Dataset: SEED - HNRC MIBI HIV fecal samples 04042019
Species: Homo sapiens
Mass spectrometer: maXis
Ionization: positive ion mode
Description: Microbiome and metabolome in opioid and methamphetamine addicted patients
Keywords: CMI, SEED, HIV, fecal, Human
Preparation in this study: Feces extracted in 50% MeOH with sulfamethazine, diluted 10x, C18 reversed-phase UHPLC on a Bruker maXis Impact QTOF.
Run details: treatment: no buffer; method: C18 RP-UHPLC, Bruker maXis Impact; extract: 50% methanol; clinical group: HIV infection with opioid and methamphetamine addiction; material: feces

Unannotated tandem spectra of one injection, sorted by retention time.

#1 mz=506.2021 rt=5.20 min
Main peaks at m/z 194.0359,280.1189,297.1223,298.1272,429.1502,430.1540,431.1481.
Other peaks at m/z 150.0361,193.0793,196.0300,219.0931,281.1259,282.1188,299.1355.

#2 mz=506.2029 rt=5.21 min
Main peaks at m/z 194.0349,280.1197,297.1218,429.1523.
Other peaks at m/z 99.0910,193.0780,196.0335,279.1090,282.1152,298.1268,300.1419,431.1500,459.3069,503.2977.

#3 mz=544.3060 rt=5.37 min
Main peaks at m/z 162.1111.
Other peaks at m/z 103.0369,163.1143,177.0878,203.1416,339.2622,341.1866,353.2438,383.1983,485.2312,486.2347,511.3175,512.3253,525.2916.

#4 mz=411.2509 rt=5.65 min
Main peaks at m/z 411.2507.
Other peaks at m/z 119.0852,145.0989,147.1151,169.0981,171.1180,185.1301,197.1328,199.1480,211.1484,395.2956,396.3028,409.2042.

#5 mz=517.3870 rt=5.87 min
Main peaks at m/z 431.2462,449.2575,517.3861.
Other peaks at m/z 395.2251,413.2375,414.2427,415.2856,432.2502,433.2523,450.2618,467.2695,487.3753,488.3769,515.3714.

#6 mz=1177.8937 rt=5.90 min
Main peaks at m/z 357.2789,358.2823.
Other peaks at m/z 339.2685,359.2852,375.2893,376.2928,767.5840,785.5956,786.5993.

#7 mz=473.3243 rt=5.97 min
Main peaks at m/z 473.3240.
Other peaks at m/z 121.0977,133.0992,171.1107,395.2168,470.3341,471.3080.

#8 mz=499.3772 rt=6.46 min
Main peaks at m/z 499.3775.
Other peaks at m/z 133.1018,135.1183,245.1516,385.3095,415.3199,416.3261,429.2269,449.2486,469.3652,470.3769,471.3713,497.2926,497.3579.

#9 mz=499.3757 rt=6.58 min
Main peaks at m/z 497.3575,499.3759.
Other peaks at m/z 109.1024,317.2522,347.2565,395.2254,413.2411,431.2527,432.2491,447.2429,469.3705.

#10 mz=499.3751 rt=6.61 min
Main peaks at m/z 497.3604,499.3776.
Other peaks at m/z 331.2346,469.3620.

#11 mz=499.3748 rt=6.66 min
Main peaks at m/z 499.3766.
Other peaks at m/z 413.2357,414.2401,431.2454,432.2477,449.2555,450.2577,496.3463,497.3231,497.3649.

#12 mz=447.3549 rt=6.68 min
Main peaks at m/z 447.3562.
Other peaks at m/z 145.1031,147.1143,149.0957,175.1474,255.2115,256.2126,273.2201.

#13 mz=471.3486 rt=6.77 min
Main peaks at m/z 471.3471.
Other peaks at m/z 107.0837,133.1013,136.1190,175.1462,177.1664,189.1619,217.1595,235.1657,263.1645,317.2100,407.3315,425.3449,429.3094.

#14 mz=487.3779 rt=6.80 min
Main peaks at m/z 487.3770.
Other peaks at m/z 80.9453,95.0841,169.0989,187.1501,381.2634,397.2427,413.2368,415.2567,444.2852,462.2988,485.3226.

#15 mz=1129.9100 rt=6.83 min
Main peaks at m/z 359.2949,360.2983.
Other peaks at m/z 149.1314,163.1465,169.1215,195.1372,209.1530,223.1684,249.1841,263.2002,323.2738,341.2844,342.2878,361.3015.

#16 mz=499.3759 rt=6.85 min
Main peaks at m/z 397.2418,415.2528,433.2626,451.2747,499.3764.
Other peaks at m/z 124.0394,398.2460,415.2028,416.2536,434.2649,452.2790,469.3680,470.3665,497.3574.

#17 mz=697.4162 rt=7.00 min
Main peaks at m/z 661.4693,697.4163.
Other peaks at m/z 323.2547,339.1813,340.1844,345.2411,357.2320,401.2140,662.4726,663.4899.

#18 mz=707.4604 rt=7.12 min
Main peaks at m/z 707.4607.
Other peaks at m/z 649.4474,672.4460.

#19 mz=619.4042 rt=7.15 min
Main peaks at m/z 455.9887,477.9919,540.0085,558.0192,619.4062.
Other peaks at m/z 331.9534,351.9577,393.9726,413.9780,415.9718,457.9860,475.9982,541.0074,561.3970.

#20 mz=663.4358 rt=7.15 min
Main peaks at m/z 663.4337.
Other peaks at m/z 131.0691,605.4148.

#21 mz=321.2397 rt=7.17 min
Main peaks at m/z 321.2388.

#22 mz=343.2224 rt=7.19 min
Main peaks at m/z 343.2220.
Other peaks at m/z 341.2634.

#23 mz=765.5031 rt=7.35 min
Main peaks at m/z 765.5038.
Other peaks at m/z 707.5046.

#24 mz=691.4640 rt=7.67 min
Main peaks at m/z 691.4633.
Other peaks at m/z 133.0846,484.8335.

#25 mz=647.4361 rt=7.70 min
Main peaks at m/z 647.4359.
Other peaks at m/z 128.9523,451.2135,589.4266.

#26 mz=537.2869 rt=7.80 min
Main peaks at m/z 509.2969,537.2878.
Other peaks at m/z 282.2794,422.2512,437.2720,497.2755,508.2508,510.2952,522.2522.

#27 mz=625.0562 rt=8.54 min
Main peaks at m/z 622.0262,623.0296.
Other peaks at m/z 331.9514,393.9687,413.9741,455.9877,475.9897,477.9867,540.0043,558.0148.

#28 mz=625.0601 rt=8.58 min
Main peaks at m/z 622.0259.
Other peaks at m/z 393.9677,475.9953,477.9870,540.0033,558.0099,623.0287.

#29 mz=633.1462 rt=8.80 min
Main peaks at m/z 633.1459.
Other peaks at m/z 73.0468,224.0637,225.0576,268.9945,286.9984,301.0605,333.1158,345.1200,355.0651,356.0685,357.0659,358.0653,361.0271.

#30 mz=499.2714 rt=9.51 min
Main peaks at m/z 184.8873,499.2717.
Other peaks at m/z 284.8115,497.2777.

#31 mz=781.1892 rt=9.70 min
Main peaks at m/z 781.1854.
Other peaks at m/z 184.8837,242.8450,266.9961,281.0497,284.8113,341.0141,346.7856,355.0707,356.0668,357.0672,361.0309,761.1671,779.5074.

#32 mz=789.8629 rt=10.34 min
Main peaks at m/z 789.8601.
Other peaks at m/z 187.0368,226.9445,254.8173,342.7700.

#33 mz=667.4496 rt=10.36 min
Main peaks at m/z 667.4492.
Other peaks at m/z 184.8921,216.9176,226.9469,344.7708,663.9354.

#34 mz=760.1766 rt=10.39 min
Main peaks at m/z 760.1771.
Other peaks at m/z 196.8627,216.9205,218.9177,226.9514,715.2006,757.4794.

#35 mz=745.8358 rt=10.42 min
Main peaks at m/z 745.8348.
Other peaks at m/z 158.9634,175.0346,184.8862,206.8915,216.9188,218.9203,226.9517,313.1863,726.2145,726.4742,743.9868.

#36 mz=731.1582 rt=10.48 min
Main peaks at m/z 731.1594.
Other peaks at m/z 216.9203,226.9465,727.4669,727.9719.

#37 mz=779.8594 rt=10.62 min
Main peaks at m/z 216.9220,226.9499,779.8585.
Other peaks at m/z 158.9603,218.9174,740.4914.

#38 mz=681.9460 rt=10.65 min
Main peaks at m/z 90.9738,206.8915,216.9222,218.9199,226.9513,380.2504,409.2727,467.3079,496.3259,525.3428,612.4203,681.9526.
Other peaks at m/z 158.9652,438.2893.

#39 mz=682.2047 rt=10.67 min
Main peaks at m/z 80.9448,90.9737,117.0882,158.9606,216.9214,218.9178,226.9471,380.2478,389.2526,409.2631,438.7924,496.8266,679.4449,682.1959.

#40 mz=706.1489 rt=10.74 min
Main peaks at m/z 226.9492,703.9624,706.1461.
Other peaks at m/z 158.9608,200.9518,216.9195,685.9492,686.8020,687.1386,687.8057,703.4489,703.6932,704.2104,704.4524.

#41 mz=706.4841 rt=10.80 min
Main peaks at m/z 706.4841.
Other peaks at m/z 80.9462,117.0906,158.9623,200.9533,216.9202,226.9479,255.1504,685.9526,703.4600,703.6993,703.9544,704.2138,704.4549.

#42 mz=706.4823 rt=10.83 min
Main peaks at m/z 706.4831.
Other peaks at m/z 208.8891,216.9189,218.9169,226.9481,332.8261,683.7993,703.4564.

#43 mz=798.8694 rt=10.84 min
Main peaks at m/z 216.9243,798.8715.
Other peaks at m/z 158.9617,218.9167,226.9512,685.4288,755.0093,784.8550,795.7673.

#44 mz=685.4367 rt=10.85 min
Main peaks at m/z 685.4359.
Other peaks at m/z 158.9607,216.9219,226.9471,682.1940.

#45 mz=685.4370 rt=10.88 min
Main peaks at m/z 685.4373.
Other peaks at m/z 685.2958,685.7015.

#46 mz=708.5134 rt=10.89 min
Main peaks at m/z 706.1488,706.4828,706.8152.
Other peaks at m/z 495.2646,551.3307,552.3352,607.3934,608.3983,663.4481,664.4592.

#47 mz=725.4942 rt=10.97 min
Main peaks at m/z 226.9503,685.4367,686.4373,725.4951.
Other peaks at m/z 216.9250,218.9188,687.4387,706.1425,721.9676,722.2263,722.4836,722.7248,723.4606,723.7117.

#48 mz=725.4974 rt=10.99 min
Main peaks at m/z 685.4374,686.4455,725.4969.
Other peaks at m/z 216.9227,218.9184,226.9503,687.4471,688.4438,721.9683,722.2311,722.4728,722.7294,723.2244,723.7149.

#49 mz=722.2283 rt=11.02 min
Main peaks at m/z 216.9250,685.4366,722.2325.
Other peaks at m/z 158.9629,226.9529,686.4418,719.2084.

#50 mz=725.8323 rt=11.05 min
Main peaks at m/z 685.4382,725.8316.
Other peaks at m/z 158.9606,216.9216,218.9159,226.9519,686.4379,687.4506,722.2207,722.4819,722.7316,722.9908,723.4814,723.7264.

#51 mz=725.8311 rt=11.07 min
Main peaks at m/z 725.8312.
Other peaks at m/z 80.9457,117.0909,158.9634,216.9207,226.9496,685.4370,686.4410,687.4456,711.2225,722.2286,722.4805,722.7300,722.9869.

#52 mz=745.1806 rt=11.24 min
Main peaks at m/z 745.1797.
Other peaks at m/z 81.0295,90.9753,158.9601,208.8912,216.9215,218.9233,226.9526,725.4766,725.7333,726.2429.

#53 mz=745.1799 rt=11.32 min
Main peaks at m/z 745.1792.
Other peaks at m/z 64.9775,81.0318,206.8933,216.9193,226.9495,503.3112,559.5266,560.5148,680.4631,725.7292,726.2393,743.2557,743.4985.

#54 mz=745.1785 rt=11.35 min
Main peaks at m/z 745.1814.
Other peaks at m/z 90.9744,158.9623,216.9194,218.9217,226.9511,559.5070,560.5215,703.7194,725.4911,725.7380,726.2329,726.4858,743.4871.

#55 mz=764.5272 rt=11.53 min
Main peaks at m/z 764.5297.
Other peaks at m/z 90.9733,158.9638,216.9215,226.9522,362.9271,751.2516,751.4957,752.2637,762.0081,762.2583,762.5015,762.7554,763.0134.

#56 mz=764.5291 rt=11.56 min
Main peaks at m/z 764.5283.
Other peaks at m/z 90.9753,158.9663,226.9517,268.9602,612.4180,729.2365,751.7673,761.7703,762.0097,762.2582,762.5140,762.7626,763.0106.

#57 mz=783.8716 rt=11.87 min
Main peaks at m/z 783.8752.
Other peaks at m/z 216.9202,226.9508,351.2202,765.7593.

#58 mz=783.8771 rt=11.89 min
Main peaks at m/z 783.8738.
Other peaks at m/z 158.9655,216.9198,226.9478,744.0018,744.2384,765.7567,781.1857,782.0251.
